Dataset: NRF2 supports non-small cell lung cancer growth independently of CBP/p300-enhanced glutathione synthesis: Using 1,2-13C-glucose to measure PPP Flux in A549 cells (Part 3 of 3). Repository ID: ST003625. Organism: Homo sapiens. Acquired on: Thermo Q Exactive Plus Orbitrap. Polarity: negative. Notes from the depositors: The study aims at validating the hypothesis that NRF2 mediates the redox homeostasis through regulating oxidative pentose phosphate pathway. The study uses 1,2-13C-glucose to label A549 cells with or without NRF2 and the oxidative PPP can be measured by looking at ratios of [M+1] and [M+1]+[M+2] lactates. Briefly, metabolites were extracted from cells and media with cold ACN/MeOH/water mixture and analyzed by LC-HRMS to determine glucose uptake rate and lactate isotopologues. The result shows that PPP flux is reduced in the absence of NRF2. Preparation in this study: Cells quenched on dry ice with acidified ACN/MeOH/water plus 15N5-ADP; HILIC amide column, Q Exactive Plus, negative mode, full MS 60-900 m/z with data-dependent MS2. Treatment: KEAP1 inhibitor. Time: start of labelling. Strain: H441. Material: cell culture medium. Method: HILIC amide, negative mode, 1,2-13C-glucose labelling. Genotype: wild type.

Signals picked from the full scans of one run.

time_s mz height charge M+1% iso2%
256 271.046 6.8e4 - - -
256 248.990 6.8e4 - - -
256 114.933 7.2e5 - - -
256 98.955 6.6e5 - - -
256 175.024 6.0e5 - - -
256 254.949 4.0e5 - - -
256 216.909 2.9e5 - - -
256 136.891 2.6e5 - - -
256 336.859 1.6e5 - - -
256 129.018 1.4e5 - - -
256 157.013 1.3e5 - - -
256 358.934 1.0e5 - - -
256 173.008 9.8e4 - - -
256 253.217 8.3e4 - - -
256 155.070 7.9e4 - - -
256 154.938 6.9e4 - - -
256 200.944 2.5e5 - - -
256 276.931 2.2e5 - - -
256 254.856 9.6e4 - - -
256 127.896 9.5e4 - - -
256 267.030 9.2e4 - - -
256 418.863 9.1e4 - - -
256 323.295 8.0e4 - - -
256 326.916 7.3e4 - - -
256 137.985 7.1e4 - - -
257 424.081 1.0e6 1 19 -
257 372.062 9.3e5 - - -
257 208.934 7.1e5 - - -
257 178.962 3.3e5 - - -
257 353.041 9.7e4 - - -
257 417.575 9.4e4 - - -
257 290.894 8.9e4 - - -
257 115.039 5.9e5 - - -
257 118.926 4.9e5 - - -
257 210.931 2.9e5 - - -
257 282.385 2.3e5 3 64 -
257 286.912 1.8e5 - - -
257 228.370 1.5e5 3 57 -
257 344.062 1.3e5 - - -
257 250.981 1.0e5 - - -
257 209.934 9.9e4 - - -
257 121.040 9.8e4 - - -
257 364.562 9.5e4 2 61 -
257 187.060 7.0e4 - - -
257 176.016 6.9e4 - - -
257 371.399 8.4e4 - - -
257 237.364 6.6e4 - - -
257 313.931 5.5e5 - - -
257 116.933 2.9e5 - - -
257 398.123 1.6e5 - - -
257 130.991 1.4e5 - - -
257 217.011 1.4e5 - - -
257 63.991 1.2e5 - - -
257 282.948 1.1e5 - - -
257 154.994 9.0e4 - - -
257 195.050 7.4e4 - - -
258 278.000 3.9e5 - - -
258 364.070 2.7e5 2 52 -
258 302.055 8.8e4 - - -
258 116.969 7.2e4 - - -
258 410.083 4.8e5 2 35 -
258 132.922 3.9e5 - - -
258 330.032 2.5e5 - - -
258 125.899 1.7e5 - - -
258 421.074 1.5e5 - - -
258 425.123 1.3e5 - - -
258 354.050 1.3e5 - - -
258 355.978 1.1e5 - - -
258 233.978 8.8e4 - - -
258 292.891 8.4e4 - - -
258 418.582 7.7e4 - - -
258 378.058 7.3e4 - - -
258 155.946 8.8e4 - - -
258 233.924 7.7e4 - - -
259 224.877 8.4e4 - - -
259 310.902 1.3e5 - - -
259 410.049 1.1e5 - - -
259 350.028 1.0e5 - - -
259 249.101 1.0e5 - - -
259 383.053 9.3e4 2 77 -
259 121.040 8.1e4 - - -
259 174.961 7.3e4 - - -
259 101.980 2.3e5 - - -
259 292.946 2.2e5 - - -
259 289.712 1.1e5 - - -
259 234.921 9.2e4 - - -
259 119.946 8.6e4 - - -
259 198.990 7.8e4 - - -
259 106.040 6.4e5 - - -
260 157.970 1.8e5 - - -
260 60.031 1.5e5 - - -
260 85.003 7.3e4 - - -
260 121.943 6.7e4 - - -
260 141.009 1.2e6 - - -
260 83.024 6.2e5 - - -
260 60.014 1.1e5 - - -
260 284.990 1.0e5 - - -
260 129.975 5.2e5 - - -
261 141.027 4.4e5 - - -
261 141.004 2.9e5 - - -
